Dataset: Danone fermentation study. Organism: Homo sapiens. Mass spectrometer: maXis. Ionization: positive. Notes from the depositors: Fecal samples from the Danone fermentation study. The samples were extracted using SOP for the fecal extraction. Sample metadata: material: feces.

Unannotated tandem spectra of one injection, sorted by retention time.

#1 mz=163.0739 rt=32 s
105.0056 54; 105.0298 271; 117.0520 75; 123.0391 67; 140.0355 42; 152.0422 58; 163.0754 1000

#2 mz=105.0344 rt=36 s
95.0465 167; 105.0319 1000

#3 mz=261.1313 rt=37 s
147.1073 64; 167.0699 64; 183.0636 54; 190.0427 74; 191.0560 54; 191.9656 59; 209.0771 56; 218.0643 81; 219.0061 56; 219.0516 69; 219.0834 61; 219.9355 51; 231.0148 56; 237.0395 71; 237.0659 206; 254.1134 71; 256.9579 49; 261.1310 1000

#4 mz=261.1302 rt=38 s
84.9569 75; 105.0317 59; 110.0604 54; 115.9576 59; 132.9046 62; 138.9844 67; 165.0538 75; 177.0083 70; 191.0507 75; 194.0793 54; 197.0430 70; 197.0670 54; 201.9582 59; 209.0710 59; 209.1559 81; 237.0646 167; 245.0643 62; 261.1276 1000

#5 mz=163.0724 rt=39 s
84.9576 52; 105.0335 426; 117.0513 101; 133.0390 94; 139.9835 94; 141.0159 42; 163.0758 1000

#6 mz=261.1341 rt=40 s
115.0066 253; 135.0375 242; 140.0544 379; 149.9675 263; 157.0844 211; 160.9937 284; 176.9964 211; 177.1601 221; 189.0390 716; 196.9910 263; 209.0492 211; 215.8997 221; 219.0476 253; 219.9426 358; 226.1441 284; 229.0506 221; 237.0660 1000; 238.0651 369

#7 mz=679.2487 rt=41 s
237.0387 21; 337.0623 40; 337.1041 519; 338.1146 151; 365.1363 1000; 366.1396 228; 367.1352 53; 397.1101 20; 551.4422 24; 555.3233 26; 571.0426 20

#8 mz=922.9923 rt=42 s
245.9351 166; 247.9323 252; 250.9137 152; 256.9620 114; 259.9348 141; 299.9226 126; 319.9344 300; 321.9262 177; 341.9445 121; 433.9412 159; 453.9478 273; 454.9345 137; 545.9551 113; 565.9645 404; 677.9764 649; 678.9772 233; 789.9916 1000; 790.9954 242

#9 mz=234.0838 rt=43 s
105.0309 473; 110.0969 346; 148.0728 400; 154.0781 382; 163.0287 455; 171.0357 436; 191.9682 364; 202.0165 364; 205.0634 382; 206.9320 400; 207.0152 727; 209.0451 527; 209.0750 545; 214.0638 455; 217.1026 509; 225.1044 618; 229.0639 473; 234.0829 1000

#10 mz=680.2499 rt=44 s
178.7975 23; 209.9379 22; 337.1041 468; 338.1026 59; 339.1096 31; 364.0616 25; 364.2156 24; 365.1352 1000; 366.1368 252; 367.1357 55; 402.9189 23; 500.7256 20; 532.8026 28; 553.5157 23

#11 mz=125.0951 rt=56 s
78.9931 101; 83.0142 60; 84.9603 240; 85.0300 95; 102.9693 127; 107.0840 165; 110.0350 57; 125.0939 1000

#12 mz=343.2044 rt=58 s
105.0323 236; 143.1077 25; 163.0740 634; 164.0811 41; 181.0755 23; 183.0987 1000; 184.1003 77; 297.0515 20

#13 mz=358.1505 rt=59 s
105.0316 184; 143.1079 64; 163.0757 1000; 183.1010 80; 199.0637 59; 215.0398 83; 217.0747 141; 239.0970 59; 245.0727 94; 263.0833 177; 264.0812 61; 271.0673 66; 272.0365 99; 278.0970 80; 283.9980 64; 304.0458 83; 315.0634 78; 341.1638 160

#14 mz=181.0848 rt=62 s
97.9629 460; 124.0828 131; 126.0499 212; 139.1125 212; 139.9587 153; 159.9708 474; 166.0525 314; 171.0833 372; 171.1997 204; 176.0260 175; 179.0656 204; 181.0822 1000

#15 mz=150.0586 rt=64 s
77.0380 139; 86.9534 71; 105.0334 1000; 106.0332 107; 110.0105 103; 115.9993 99; 116.9959 79; 124.0303 63; 125.0141 139; 125.0867 107; 126.9772 127; 126.9965 99; 128.0226 119; 132.0042 171; 136.0308 79; 138.0416 127; 139.0582 75; 148.0308 83

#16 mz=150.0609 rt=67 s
77.0383 56; 88.0143 61; 89.8840 74; 105.0332 1000; 106.0379 120; 107.0826 66; 118.0461 104; 128.0226 64; 131.9971 81; 134.0216 163; 139.0742 66; 139.9812 61; 150.0639 402

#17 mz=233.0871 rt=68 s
137.0920 290; 146.9940 342; 161.0050 290; 164.0858 224; 176.9728 316; 179.0049 329; 181.0353 250; 183.0332 303; 197.0116 1000; 209.1576 224; 215.0176 882; 218.0715 671; 230.9670 303

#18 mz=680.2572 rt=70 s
105.0338 22; 225.1506 27; 305.8473 22; 337.1035 509; 338.1126 85; 339.0784 26; 363.1626 20; 365.0666 24; 365.1352 1000; 366.1432 210; 366.1935 20; 367.1470 54; 476.0332 25; 478.4800 25; 519.0273 20; 536.9521 26

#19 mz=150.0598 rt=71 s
77.0398 60; 91.0522 86; 95.0445 63; 99.0022 83; 104.0070 93; 105.0338 1000; 106.0351 239; 109.0252 116; 111.0793 56; 132.0014 163; 138.0476 56; 146.0382 96; 150.0620 913

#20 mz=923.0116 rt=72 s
212.9150 65; 245.9381 58; 247.9371 91; 248.9201 58; 250.9100 72; 319.9361 83; 321.9312 233; 453.9527 80; 454.9291 108; 543.9630 125; 565.9660 154; 657.9639 75; 675.9781 65; 677.9775 472; 678.9288 61; 789.9894 610; 790.9821 117; 923.0187 1000

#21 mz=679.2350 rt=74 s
149.0539 23; 211.1349 24; 337.1046 388; 338.1114 35; 338.1371 34; 349.0090 23; 365.0894 41; 365.1375 1000; 366.1362 158; 380.4269 26; 453.5438 23; 468.0734 21; 481.0121 26; 504.3631 23

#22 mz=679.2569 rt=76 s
143.1078 24; 157.0870 25; 242.0365 31; 331.0440 41; 337.1038 646; 338.1057 165; 339.1079 29; 339.2153 30; 353.7055 28; 365.0523 32; 365.1346 1000; 366.1360 238; 373.9102 25; 402.9317 37; 412.4844 30; 418.5077 27; 517.8424 26; 583.0183 32

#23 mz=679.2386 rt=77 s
337.0394 30; 337.1045 444; 338.1062 78; 365.1343 1000; 365.3230 29; 366.1350 176

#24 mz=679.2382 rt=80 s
235.0043 33; 243.1114 21; 270.2736 28; 337.1054 607; 338.1111 170; 354.2355 27; 365.1351 1000; 366.0517 25; 366.1069 24; 366.1413 220; 399.0014 23; 407.0522 29; 409.9944 24; 475.4895 33; 537.0964 21; 538.1063 22; 590.7740 22; 591.1579 22

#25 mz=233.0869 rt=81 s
99.0777 289; 105.0316 229; 128.9881 325; 161.0018 337; 163.0766 205; 174.9629 241; 178.9995 422; 179.1081 277; 197.0119 1000; 198.0292 277; 205.0051 386; 209.0643 771; 215.0299 386; 220.0268 362

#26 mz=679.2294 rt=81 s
178.9986 27; 243.0947 24; 337.1035 541; 338.1066 104; 339.1102 36; 355.3059 22; 365.0625 48; 365.0926 49; 365.1361 1000; 366.1393 108; 367.1452 34; 436.9468 21; 458.4944 23; 480.9203 22; 562.0734 24

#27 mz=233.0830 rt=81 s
91.0473 33; 105.0331 234; 129.0359 36; 130.9224 30; 136.0130 78; 153.0707 49; 164.0726 58; 179.0050 127; 183.0659 33; 196.9670 33; 197.0150 38; 199.0909 34; 204.0568 36; 209.0514 61; 215.0194 67; 233.0796 1000

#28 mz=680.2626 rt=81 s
199.0670 22; 337.1054 436; 338.1094 165; 365.1352 1000; 366.1393 180; 553.8472 20; 658.8778 22

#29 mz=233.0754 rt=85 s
105.0300 97; 136.9903 74; 160.9951 100; 163.0789 47; 175.0255 65; 179.0035 303; 181.0471 56; 193.9327 74; 198.0201 56; 207.0587 56; 209.0132 68; 209.0644 153; 209.9088 91; 218.0674 65; 219.0139 50; 221.0754 150; 233.0777 1000

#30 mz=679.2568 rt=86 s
164.0842 24; 337.1070 607; 338.1072 160; 341.3450 31; 365.0092 22; 365.1351 1000; 366.1408 250; 367.1400 51; 409.0580 34; 420.9922 22; 421.9286 20; 532.0098 22
